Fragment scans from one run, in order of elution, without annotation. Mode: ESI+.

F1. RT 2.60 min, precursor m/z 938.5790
119.0847:43  397.1989:52  408.3663:56  531.2727:999  548.2983:139  938.5792:109

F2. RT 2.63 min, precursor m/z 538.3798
104.1098:177  119.0836:152  184.0729:999  223.1737:108  355.3193:75  434.1689:69  467.4051:71  485.4089:157
503.3721:67  503.4100:421  520.3762:336  521.1320:121  521.3373:334  521.4240:669

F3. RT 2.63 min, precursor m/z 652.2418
635.2920:999

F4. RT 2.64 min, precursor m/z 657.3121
581.2390:45  583.2524:80  584.2512:265  637.3057:96  638.3034:83  640.3141:999

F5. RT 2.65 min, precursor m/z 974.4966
531.2750:342  554.2635:127  581.2407:195  637.2784:136  637.3036:999  638.3109:864  639.3163:449  639.3475:136
644.3248:137  655.3199:207  659.2816:578  914.3669:286  914.4873:122  974.4929:512

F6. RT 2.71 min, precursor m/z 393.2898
71.0877:47  149.0231:820  150.0267:744  151.0279:459  167.0346:98  168.0379:113  169.0400:92  280.1649:55
281.1664:94  393.2930:999

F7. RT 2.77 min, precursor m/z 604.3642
74.0978:155  88.1136:25  119.0857:34  184.0727:27  197.1302:11  214.1583:34  323.2740:77  324.2761:118
397.2032:38  411.1857:17  413.2699:20  531.2706:175  586.4742:24  604.3592:999

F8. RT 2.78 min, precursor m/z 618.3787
88.1127:434  531.2736:49  618.3761:999

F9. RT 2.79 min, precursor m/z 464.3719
74.0982:612  84.0882:38  88.1124:69  149.0208:26  343.0209:47  404.2122:32  429.3252:47  431.0867:28
446.3668:43  447.3353:33  464.3737:999

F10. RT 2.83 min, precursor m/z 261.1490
89.1117:70  89.1237:70  98.9755:999  99.9795:320  131.0867:85  140.0032:190  158.9919:187  159.0314:291
159.1155:153  160.0351:290  174.1109:130  178.0532:66  201.0659:210  220.1143:110

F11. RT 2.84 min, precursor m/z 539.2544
107.0507:51  131.0464:16  131.0836:26  141.0724:15  144.0583:17  159.0805:283  175.0130:83  184.0737:22
231.0756:43  253.1212:30  483.1874:121  504.4003:16  522.4249:62  539.2532:999

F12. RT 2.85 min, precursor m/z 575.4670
271.2059:42  279.1120:55  321.0224:34  335.1806:36  377.0929:74  403.3630:74  433.1516:521  433.3241:69
433.3523:33  447.3522:91  461.3578:53  539.4493:63  557.4522:383  575.4655:999

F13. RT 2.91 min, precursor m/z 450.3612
59.0627:999  60.0656:114  60.0830:254  88.1143:43  149.0235:105  283.2657:135  391.2852:195  415.3582:99
433.1558:498  433.3323:41  433.3579:63

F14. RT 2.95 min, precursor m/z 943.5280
413.2657:239  553.2551:999  943.5315:380

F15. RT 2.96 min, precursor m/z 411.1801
88.1127:477  133.0645:731  150.0228:127  151.0247:85  281.1610:154  324.2049:642  329.2397:209  351.1814:259
393.3409:137  393.3735:410  394.2685:205  394.2902:342  394.3114:91  411.1808:999

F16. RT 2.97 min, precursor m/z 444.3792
59.0634:308  185.1172:23  236.2098:25  315.1732:29  381.3708:41  391.3546:22  408.3904:153  426.3969:74
427.2373:60  427.2473:29  427.3086:89  427.3490:34  427.3835:23  444.3796:999

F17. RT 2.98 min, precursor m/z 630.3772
100.1132:135  119.0854:93  133.0661:24  263.1246:34  307.1153:19  397.2026:42  411.1786:28  531.2733:473
630.3798:999

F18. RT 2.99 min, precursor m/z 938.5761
119.0851:46  391.2826:161  397.2007:65  408.3075:41  531.2718:999  548.2957:64  938.5731:238

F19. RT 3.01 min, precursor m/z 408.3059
149.0228:999  167.0331:161  279.1582:112  391.2849:606

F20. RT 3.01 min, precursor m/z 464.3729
74.0977:999  88.1114:187  89.0576:55  100.1131:47  133.0837:124  177.1137:52  183.2126:79  221.1374:64
309.1861:41  447.3398:83  447.3754:190

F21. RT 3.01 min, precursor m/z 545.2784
183.0423:149  229.0026:281  295.2203:54  321.2408:84  379.1030:96  435.1699:999  545.2801:660

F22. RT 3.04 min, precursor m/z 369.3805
215.1787:25  324.3266:538  369.3827:999

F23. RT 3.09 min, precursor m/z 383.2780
323.2255:999

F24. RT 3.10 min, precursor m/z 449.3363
59.0631:680  367.2788:224  389.2608:78  449.3375:999

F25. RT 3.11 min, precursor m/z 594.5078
279.2307:61  364.1752:47  405.3701:101  419.3872:42  523.4453:87  541.4634:130  559.4694:999  577.4792:618
594.5042:242

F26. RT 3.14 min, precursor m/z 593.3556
251.0485:43  279.2351:32  280.2325:29  307.1093:66  363.1721:268  419.2328:172  475.2961:132  520.2869:19
522.4448:24  540.4500:25  558.4540:125  575.4549:34  576.4667:119  593.3603:999

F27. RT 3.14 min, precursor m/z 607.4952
323.2248:999  607.4940:961

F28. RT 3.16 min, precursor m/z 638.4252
59.0626:171  294.2072:8  553.2526:8  582.2391:43  593.3526:13  602.4183:9  603.5061:10  621.3085:103
621.3870:9  621.4969:8  638.4253:999

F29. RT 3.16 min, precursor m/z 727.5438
309.2098:116  323.2250:140  383.2500:112  443.2675:157  607.4960:213  667.5167:999  727.5350:98

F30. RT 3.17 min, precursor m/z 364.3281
254.2581:77  255.2607:156  273.2656:42  323.2259:359  327.2899:87  328.2934:60  329.2948:999  347.3072:576
364.3320:176

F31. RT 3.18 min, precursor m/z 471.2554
301.1360:29  326.2922:34  327.2858:46  328.2935:371  413.2658:415  418.3820:34  436.2714:32  436.2940:162
436.3858:68  454.2923:65  454.3139:58  471.2562:999

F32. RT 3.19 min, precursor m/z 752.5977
149.0228:147  167.0347:54  221.1742:172  250.1762:114  266.1729:49  279.1615:69  362.2964:49  367.2794:68
391.2844:999  408.3080:405  468.2304:49  689.4974:68  690.4882:53  752.6012:150

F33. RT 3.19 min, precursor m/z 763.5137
309.2184:36  373.3564:42  401.2585:96  413.2689:50  419.2196:113  419.3498:151  635.4880:73  653.5040:73
667.5265:49  690.4534:93  705.4977:46  727.5325:185  727.5679:55  763.5148:999

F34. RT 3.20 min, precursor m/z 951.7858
607.4971:127  667.5174:999  891.7684:106  951.7839:326

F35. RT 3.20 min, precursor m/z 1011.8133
621.5035:71  667.5173:984  727.5397:125  951.6896:52  951.7166:54  951.7481:41  951.8082:39  1011.8051:999

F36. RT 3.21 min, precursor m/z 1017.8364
329.2402:283  367.2767:233  421.2540:128  421.2733:122  438.2931:313  619.5044:132  673.4223:170  673.5262:999
673.5574:202  711.4854:150  935.7371:286  957.6146:318  957.6575:270  957.7798:241

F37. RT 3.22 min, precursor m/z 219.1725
54.9897:23  98.9762:485  105.0710:26  119.0844:27  121.1021:23  133.0998:58  145.1010:34  158.9967:101
159.0328:195  175.1494:32  203.1430:283  219.1742:999

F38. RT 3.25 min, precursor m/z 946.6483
554.2655:95  556.2740:42  602.3583:999  858.4571:45

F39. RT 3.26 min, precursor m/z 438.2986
113.0005:138  169.0249:778  239.1484:68  421.2709:999  438.2933:287

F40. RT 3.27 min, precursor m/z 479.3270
88.1130:999  89.1162:233  479.3259:44

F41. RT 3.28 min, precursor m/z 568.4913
88.1140:41  265.2175:94  279.2311:131  414.2717:55  479.4326:64  487.4488:109  497.4382:214  515.4446:355
533.4565:999  551.4600:632  568.4841:701

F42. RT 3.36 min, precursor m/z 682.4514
59.0630:61  113.0958:22  119.0864:53  133.0648:23  371.2238:22  397.2029:21  411.1713:38  413.2711:24
531.2758:89  553.4274:23  637.2986:35  637.3374:43  665.3319:173  682.4534:999

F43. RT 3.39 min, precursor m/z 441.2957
59.0624:12  88.1149:31  323.2152:33  323.2302:55  341.2053:6  383.3099:101  406.3792:108  424.3933:13
441.2967:999

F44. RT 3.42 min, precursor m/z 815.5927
413.2662:999  425.3228:210  815.5992:391

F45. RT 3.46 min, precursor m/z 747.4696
177.0915:107  178.0939:58  276.1003:72  382.1422:41  400.1516:48  413.2645:79  438.1996:62  506.1936:437
562.2539:442  618.3182:999  674.3812:433  685.4346:81  730.4368:182  747.4761:749

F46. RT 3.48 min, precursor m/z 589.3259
59.0629:111  199.1262:5  413.2653:8  529.3137:13  571.4598:5  571.4882:5  572.3222:7  572.4321:7
572.4926:14  587.4464:7  589.3228:999

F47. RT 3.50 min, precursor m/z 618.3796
88.1127:199  228.2672:9  531.2761:16  583.4466:9  618.3760:999

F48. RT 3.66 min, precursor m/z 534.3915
88.1132:369  143.1173:20  144.1126:26  397.0400:76  427.0932:15  439.1287:64  474.2620:18  499.2135:15
517.2410:22  534.3915:999

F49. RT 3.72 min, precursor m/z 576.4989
279.2319:406  523.4484:56  541.4602:82  559.4686:999  576.4941:845

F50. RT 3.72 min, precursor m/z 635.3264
59.0604:33  219.1694:60  241.1955:33  279.1200:57  335.1751:37  361.0916:58  414.2764:61  467.1318:61
523.2000:213  575.3229:51  579.2495:125  579.2786:57  618.5235:44  635.3256:999

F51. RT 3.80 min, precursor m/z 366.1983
88.1133:453  201.0475:110  223.1087:73  279.0930:999  324.1859:59  331.2502:51  349.2934:88  366.1999:459

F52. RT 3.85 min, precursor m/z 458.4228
88.1131:999  173.0420:41  286.1717:45  397.2915:54  398.2950:462  458.4190:836

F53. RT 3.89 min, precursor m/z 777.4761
163.1130:57  179.1049:50  219.1735:354  468.2067:47  524.2776:148  592.2605:74  619.3919:47  630.3066:47
648.3269:301  704.3751:77  704.4004:68  717.4382:43  742.4304:71  777.4830:999

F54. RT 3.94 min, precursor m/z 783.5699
393.2968:852  393.3537:61  413.2661:385  619.4116:39  723.3939:35  783.5684:999

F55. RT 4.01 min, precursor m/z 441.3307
88.1133:59  107.0688:41  123.1153:21  276.9314:20  303.2885:88  304.2911:194  321.2116:34  354.2021:25
383.3052:207  406.3767:68  423.3516:27  424.3252:74  424.3887:45  441.3329:999

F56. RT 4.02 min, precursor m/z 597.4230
219.1758:27  317.1775:43  319.1985:23  413.2636:20  516.4847:22  526.4630:23  544.4829:62  562.4886:388
580.5050:113  597.4269:999

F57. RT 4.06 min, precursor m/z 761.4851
179.1062:43  219.1740:849  688.3945:37  744.4550:111  761.4830:999

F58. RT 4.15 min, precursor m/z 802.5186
59.0618:28  219.1747:23  327.1947:129  391.2894:26  392.2877:34  394.2988:91  412.4154:44  742.3599:28
742.5149:77  742.5398:77  767.4619:36  767.4949:72  785.4659:332  802.5073:999

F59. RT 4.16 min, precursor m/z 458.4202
88.1128:999  173.0426:46  286.1727:54  397.2901:60  398.2984:391  458.4225:770

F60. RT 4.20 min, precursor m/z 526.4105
133.0639:70  133.0880:25  177.0914:558  327.1810:182  473.4317:30  491.4418:61  509.4001:25  526.4141:999

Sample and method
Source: Homo sapiens
Study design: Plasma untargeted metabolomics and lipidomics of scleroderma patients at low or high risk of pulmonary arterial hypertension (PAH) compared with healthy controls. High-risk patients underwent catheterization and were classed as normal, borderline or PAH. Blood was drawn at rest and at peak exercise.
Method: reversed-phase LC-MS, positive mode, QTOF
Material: plasma
Treatment: peak exercise
Clinical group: scleroderma, low risk of PAH
Study: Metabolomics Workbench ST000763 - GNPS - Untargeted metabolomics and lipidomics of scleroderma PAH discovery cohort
